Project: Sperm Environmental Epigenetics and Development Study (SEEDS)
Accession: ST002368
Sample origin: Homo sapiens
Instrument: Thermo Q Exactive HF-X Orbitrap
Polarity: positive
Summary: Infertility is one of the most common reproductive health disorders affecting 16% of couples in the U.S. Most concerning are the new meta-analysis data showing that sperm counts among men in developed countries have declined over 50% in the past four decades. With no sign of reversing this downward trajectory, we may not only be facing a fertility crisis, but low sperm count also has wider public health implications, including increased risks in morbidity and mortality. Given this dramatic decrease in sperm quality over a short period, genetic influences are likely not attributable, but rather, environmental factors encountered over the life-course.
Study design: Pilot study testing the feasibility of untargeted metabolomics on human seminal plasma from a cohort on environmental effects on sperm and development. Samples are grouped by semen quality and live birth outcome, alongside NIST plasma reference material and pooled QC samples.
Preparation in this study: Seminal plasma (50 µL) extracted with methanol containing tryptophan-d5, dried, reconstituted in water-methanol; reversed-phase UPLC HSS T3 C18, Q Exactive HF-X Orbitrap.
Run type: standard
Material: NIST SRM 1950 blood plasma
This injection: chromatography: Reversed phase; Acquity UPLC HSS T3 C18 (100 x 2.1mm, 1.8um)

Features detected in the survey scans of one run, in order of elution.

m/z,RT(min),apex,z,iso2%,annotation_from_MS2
116.9860,8.53,5.1e7,-,-,
132.9584,8.53,1.8e7,-,-,
118.9791,8.66,2.2e7,1,-,
149.0123,8.68,8.0e7,-,-,
132.9584,8.68,1.9e7,-,-,
134.1177,8.68,1.3e7,-,-,
134.9965,8.68,1.1e7,-,-,
139.0731,8.71,4.9e7,-,-,
185.1150,8.76,4.2e7,1,-,
118.1228,8.79,2.5e7,-,-,
205.0601,8.86,4.8e7,1,-,
183.0782,8.89,1.6e7,1,-,
116.9860,8.91,4.9e7,-,-,
233.0785,8.99,1.2e7,1,-,
211.0941,9.09,2.7e7,1,-,
134.1177,9.09,1.4e7,-,-,
132.9584,9.12,2.0e7,-,-,
151.0054,9.12,2.0e7,-,-,
149.0123,9.15,8.7e7,-,-,
118.1227,9.15,2.8e7,-,-,
139.0731,9.17,5.8e7,-,-,
196.0030,9.17,2.5e7,1,-,
164.9846,9.20,8.3e7,-,-,
163.9768,9.20,2.9e7,-,-,
151.0054,9.20,2.2e7,-,-,
116.9860,9.22,5.2e7,-,-,
132.9584,9.22,2.0e7,-,-,
134.1177,9.22,1.4e7,-,-,
227.1254,9.28,7.7e7,1,-,
195.0993,9.28,5.4e7,1,-,
187.1330,9.28,2.8e7,1,-,C10H19O3+
109.1013,9.28,2.4e7,1,-,
149.0124,9.35,7.2e7,-,-,
139.0731,9.35,5.0e7,-,-,
118.9790,9.35,2.2e7,-,-,
116.9860,9.42,5.1e7,-,-,
173.0289,9.45,2.6e7,-,-,
118.9791,9.45,2.4e7,-,-,
132.9584,9.45,2.0e7,-,-,
149.0123,9.48,8.8e7,-,-,
